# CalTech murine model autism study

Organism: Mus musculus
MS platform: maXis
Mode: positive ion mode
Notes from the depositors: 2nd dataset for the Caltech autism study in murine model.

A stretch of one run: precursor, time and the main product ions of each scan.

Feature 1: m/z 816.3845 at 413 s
120.1373:118 149.1319:153 159.0302:130 173.1266:91 177.0479:113 189.1635:135 191.1814:140 201.0000:125 201.1638:209 203.0173:371 213.0434:93 241.1907:111 247.1710:118 253.1243:96 257.0261:128 261.1791:91 282.2792:167 299.2563:162 300.2890:150 315.0335:116 356.0909:118 359.0194:170 360.0254:148 361.0385:406 377.0303:733 394.3613:118 395.3598:167 420.2534:103 439.3399:189 440.3535:194 446.7430:98 484.2579:103 511.6898:101 695.3748:130 799.3764:96 816.3815:999

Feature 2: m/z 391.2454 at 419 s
86.0941:57 109.1039:68 129.0614:42 137.1322:57 145.0618:68 150.0212:38 163.1510:45 169.0829:40 175.1483:76 177.0615:47 187.0751:70 219.1232:72 221.1922:45 235.9087:72 255.8424:64 261.1106:42 262.2287:47 269.1165:47 290.7092:62 301.1178:55 315.0339:40 346.8547:38 348.0240:40 351.1249:51 353.1501:34 355.1736:89 355.2953:47 357.2185:49 359.0586:104 370.2124:57 371.2621:36 376.3320:51 387.1429:49 389.2485:66 389.3138:40 391.2418:999

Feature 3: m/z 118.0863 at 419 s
117.9572:117 118.0861:999 118.1217:109

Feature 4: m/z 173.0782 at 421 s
114.0920:67 124.0888:77 133.9675:95 140.9494:81 145.9523:119 149.9439:67 153.9577:67 173.0788:999

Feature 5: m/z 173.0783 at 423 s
125.9637:91 149.9413:78 150.0126:54 154.9694:114 155.0741:83 155.9740:88 173.0799:999

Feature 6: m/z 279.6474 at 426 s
86.0955:194 112.9917:150 119.9256:183 121.1229:194 124.9997:416 127.0378:155 130.0869:128 136.9309:255 137.0278:128 149.0234:211 180.9505:189 181.0232:361 183.0921:172 184.0478:189 184.0744:999 191.0842:278 197.0833:189 205.0526:144 205.1987:122 211.0951:150 227.0573:133 231.1020:172 240.1014:888 241.1056:416 250.1550:122 251.0675:144 252.1417:122 254.9921:194

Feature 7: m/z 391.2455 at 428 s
81.0704:80 133.1001:68 137.0827:48 149.0076:55 152.9897:57 155.1028:73 161.0926:43 199.1716:39 202.1029:59 222.9428:36 241.1953:50 249.0858:43 251.1446:64 260.2107:50 262.2225:43 267.1330:82 272.0639:73 281.9050:43 296.2908:41 304.8702:39 308.2685:66 323.0809:41 329.1792:75 335.2535:43 347.2778:61 357.2232:43 363.3117:50 371.1761:50 373.1893:48 373.2784:41 374.1613:64 380.7822:61 389.2575:57 389.2957:39 389.3510:66 391.2456:999

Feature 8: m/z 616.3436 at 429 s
118.0934:59 127.0338:58 140.0678:51 142.0280:66 161.1418:53 174.0182:50 181.0969:50 190.1655:69 219.9442:56 237.1515:66 243.0279:186 265.1650:53 268.0560:130 283.0257:50 286.0666:928 287.0698:53 291.0911:59 309.1725:50 337.2781:353 338.2794:111 385.2029:69 390.1846:51 457.2453:51 485.1267:56 554.3403:61 559.3354:58 577.8320:83 579.2777:53 579.3145:96 598.2614:50 598.3318:130 599.3392:151 600.3326:56 614.3404:85 614.4089:69 616.3451:999

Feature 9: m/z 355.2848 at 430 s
83.0307:85 93.0689:115 95.0871:85 111.0721:77 130.0589:128 137.0950:260 137.1273:107 161.1342:98 173.1315:81 174.1370:111 175.1485:77 179.0363:329 184.0661:102 187.1479:111 199.1447:102 220.9357:98 225.1190:85 247.2049:128 257.0843:81 263.2323:128 273.1901:141 275.9972:120 281.2433:120 288.1733:132 298.9628:77 299.0930:376 300.0975:115 304.2198:81 337.2487:90 337.9879:120 338.2744:85 339.2542:184 348.2047:124 353.2648:137 353.3180:226 355.2837:999

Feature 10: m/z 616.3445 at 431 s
121.0626:79 140.0652:124 163.1459:94 185.1324:73 207.0041:83 225.0191:71 243.0301:195 243.0751:71 283.0193:124 286.0699:999 287.3041:71 307.1167:73 313.2779:139 336.9008:77 337.2699:712 338.2889:120 346.2527:94 377.2637:73 391.3059:75 423.3653:83 439.2044:156 550.3254:92 573.3096:92 574.3485:75 575.3029:150 578.3529:73 579.3006:190 580.2891:135 591.3552:133 593.3093:141 594.3362:75 598.3314:190 609.3795:77 612.3460:79 614.3621:86 616.3430:837

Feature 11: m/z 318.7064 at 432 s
81.0324:42 81.0689:56 86.0619:49 97.1022:37 127.0096:45 135.1131:68 137.0931:48 162.0817:42 177.0577:36 189.1665:74 202.0356:38 203.1876:54 212.0758:46 213.1671:44 218.1234:48 228.1824:45 239.1519:119 248.1500:42 252.9717:34 257.1546:64 264.1870:40 266.1775:48 275.1722:42 281.7886:54 299.2064:65 303.6838:40 304.6959:36 307.1991:999 307.6994:263 307.8835:44 308.1898:62 309.3134:38 313.0244:41 315.6960:42 316.1976:85 316.7042:68

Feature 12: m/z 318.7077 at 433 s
95.0869:75 115.0176:62 125.0269:80 133.0997:119 136.1287:93 145.0989:137 151.1166:98 171.0953:62 174.1000:72 179.0644:127 201.0456:91 230.1541:65 237.0428:93 240.1532:62 242.1621:67 248.1583:158 255.0992:85 257.1700:70 258.7186:70 259.1438:78 266.1750:132 275.1303:101 275.1880:137 277.1526:70 283.1560:116 289.1765:72 295.2008:72 295.6887:248 296.1906:127 301.1799:65 304.7007:70 307.1503:72 307.1981:999 307.3486:96 307.6985:621 316.2031:456

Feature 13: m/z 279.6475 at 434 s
81.0707:288 86.0959:256 104.1077:464 107.0579:109 118.9256:147 125.0004:261 136.9318:118 149.0113:150 158.0372:306 158.1944:120 161.0886:118 162.9478:203 167.0430:100 172.9514:141 180.9625:282 181.0253:109 184.0732:999 185.0827:129 198.9700:129 203.9798:100 210.9673:241 216.9819:297 224.1085:91 240.0997:502 246.9926:132 258.0359:106 260.8519:94 271.1423:97 273.0067:115

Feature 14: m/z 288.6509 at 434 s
79.0556:209 84.0877:209 86.0980:563 93.0766:226 95.0848:470 104.1064:221 137.1278:168 144.0975:192 146.9786:186 155.0165:261 181.0222:174 184.0726:923 196.9232:180 203.0505:168 206.9243:168 211.0805:168 214.9437:389 217.0696:221 223.1057:197 225.9953:221 237.9913:360 240.0991:598 240.9577:238 248.0867:180 251.1192:267 252.9610:261 256.0012:999 257.9992:197 259.1678:244 269.9782:226 274.0111:529 278.1262:197 279.0477:197 279.1320:168 282.0096:285 287.1371:953

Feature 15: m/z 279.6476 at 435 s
81.0710:198 83.0864:139 95.0840:337 104.1064:923 118.9184:173 121.0981:122 124.9996:582 136.9317:211 148.0396:232 154.9418:169 158.0454:152 162.9436:514 166.0620:379 167.0453:131 180.9610:135 184.0721:999 210.9710:169 212.9690:131 216.9808:337 221.1184:173 224.1014:169 224.1402:169 240.1031:219 250.1141:316 258.0375:135 259.0374:143 259.1200:215 271.1448:160

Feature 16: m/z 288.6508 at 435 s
79.0530:123 81.0708:415 104.1052:359 124.9991:326 143.0843:135 150.1199:109 151.1512:116 175.1473:123 181.0258:168 184.0719:928 187.0408:123 199.0213:123 209.0872:153 214.9404:333 233.0794:236 233.1953:116 240.1016:999 240.9592:153 241.0879:112 249.0477:116 251.1137:296 255.0711:217 256.0042:920 259.0954:146 270.9688:599 274.0146:659 277.0132:109 279.1333:131 279.1756:191

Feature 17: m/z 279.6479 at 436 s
86.0971:168 95.0832:147 104.1081:331 112.9939:242 118.9198:300 124.9990:237 131.0003:316 136.9314:153 161.0961:126 162.9505:252 178.0515:131 181.0258:126 184.0738:999 185.0774:137 186.0042:116 198.9687:295 206.0872:116 211.1697:116 211.9750:147 216.9739:352 223.0951:195 224.1087:142 240.0981:131 241.1099:116 250.1128:174 271.1433:237 275.0859:116

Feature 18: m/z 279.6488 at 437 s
81.0716:158 82.0712:172 93.0709:223 95.0889:180 97.1081:316 111.1157:481 122.1030:158 136.9350:144 137.0592:223 151.0974:137 175.0996:302 175.1457:223 180.9596:280 181.0534:201 181.1193:237 184.0725:999 198.9586:194 205.0994:172 206.0378:187 207.9491:288 215.0901:295 216.9796:230 219.1303:137 224.1276:137 232.1848:194 233.1374:144 236.9942:172 246.8799:230 250.1927:244 258.1767:331 264.0635:151 267.0167:158 278.1345:295

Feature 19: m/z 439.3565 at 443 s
121.1015:172 133.1004:153 137.1264:94 144.0861:94 145.1003:91 149.1311:200 187.0143:97 189.1653:207 191.1802:232 192.1834:166 201.0971:122 203.1805:113 205.1739:85 205.1969:222 216.0584:97 216.1733:85 217.1987:153 223.1478:100 233.1920:88 245.1900:85 245.2269:88 247.1725:135 249.1877:138 267.0567:106 299.2549:153 300.9138:100 312.2398:94 313.2529:113 366.7657:110 393.3593:122 405.2758:88 420.2944:100 436.7981:166 437.1915:122 437.3224:91 439.3574:999

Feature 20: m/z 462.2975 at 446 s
91.0534:67 97.0934:61 111.1142:58 118.0869:83 131.0869:67 139.8900:112 147.1131:103 162.0219:63 173.0192:65 173.1363:76 199.1525:76 206.1615:61 214.1199:72 247.2388:70 253.1941:72 258.9964:67 277.2184:63 290.2851:204 298.1498:94 313.0968:61 320.2927:76 325.2718:150 346.6736:76 389.3550:67 389.7770:110 411.3814:72 419.1840:79 425.3327:63 426.3537:85 429.3817:67 437.1857:65 443.3422:115 452.7187:76 458.1659:67 460.3181:88 462.3020:999

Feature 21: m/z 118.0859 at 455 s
76.9345:133 118.0850:999

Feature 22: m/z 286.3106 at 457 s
113.0590:80 123.1192:110 149.0119:118 152.0066:61 174.9840:61 214.9429:84 215.9648:87 227.2041:106 230.2828:42 234.1087:87 234.1971:76 237.9961:148 240.1118:91 240.9576:76 256.2543:91 264.9922:68 265.1279:65 268.3011:631 269.3058:365 272.0150:80 277.1562:72 282.8395:61 286.3131:999

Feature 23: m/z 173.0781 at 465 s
83.9326:57 114.9485:29 133.9276:108 148.9815:74 149.9401:139 149.9718:55 155.0480:74 173.0782:999

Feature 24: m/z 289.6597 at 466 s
83.0835:259 95.0877:221 114.0641:198 119.0877:229 121.1035:701 124.0898:191 181.0340:214 184.0702:717 193.0360:198 196.0406:259 213.9575:275 214.9387:427 215.0472:198 237.9891:450 240.1032:999 248.0701:206 250.2542:214 252.9613:282 254.9482:206 256.0050:610 257.0033:336 258.0210:236 260.1089:252 269.9828:183 271.2383:244 274.0209:214 282.0197:221

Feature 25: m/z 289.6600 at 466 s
81.0737:146 95.0842:122 99.0799:150 104.1048:219 109.1009:130 137.0974:126 158.0009:122 160.1251:142 171.0043:122 181.0324:179 184.0781:158 195.0355:134 196.9355:284 206.9317:252 207.0866:134 210.9620:134 214.9415:475 215.9984:150 240.0965:999 244.9520:110 252.9507:138 253.9543:171 256.0018:455 266.1286:138 267.8833:126 270.9712:227 273.0076:223 274.0107:227 276.0262:118 279.1338:130 281.1042:134

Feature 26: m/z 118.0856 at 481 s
116.9709:164 118.0862:999

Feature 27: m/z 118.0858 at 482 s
116.9557:63 117.0578:114 117.9580:63 118.0198:118 118.0858:999

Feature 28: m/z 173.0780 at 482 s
87.0402:70 113.9353:47 113.9678:75 132.9602:44 149.9398:191 150.0168:70 150.9679:80 167.9729:62 173.0786:999

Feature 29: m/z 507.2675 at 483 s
104.1079:158 152.0578:66 153.8235:66 159.1266:58 176.9914:104 180.0139:76 184.0757:307 195.0030:257 195.1030:60 217.0667:76 237.0979:54 241.9992:60 251.1128:84 257.2488:54 279.2256:58 300.9837:64 309.1815:106 313.2715:229 314.0049:64 336.3013:70 337.2760:155 344.3312:86 355.2402:76 365.3022:58 366.3168:74 367.2688:78 411.3621:66 415.2255:122 416.2242:96 447.2476:96 448.2224:60 451.1730:64 455.2173:70 505.3311:78 505.3588:96 507.2697:999

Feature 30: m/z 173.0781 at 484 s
90.9015:76 108.9159:67 128.0188:61 130.9288:55 131.9263:125 148.9751:85 149.9378:94 155.9755:158 173.0794:999
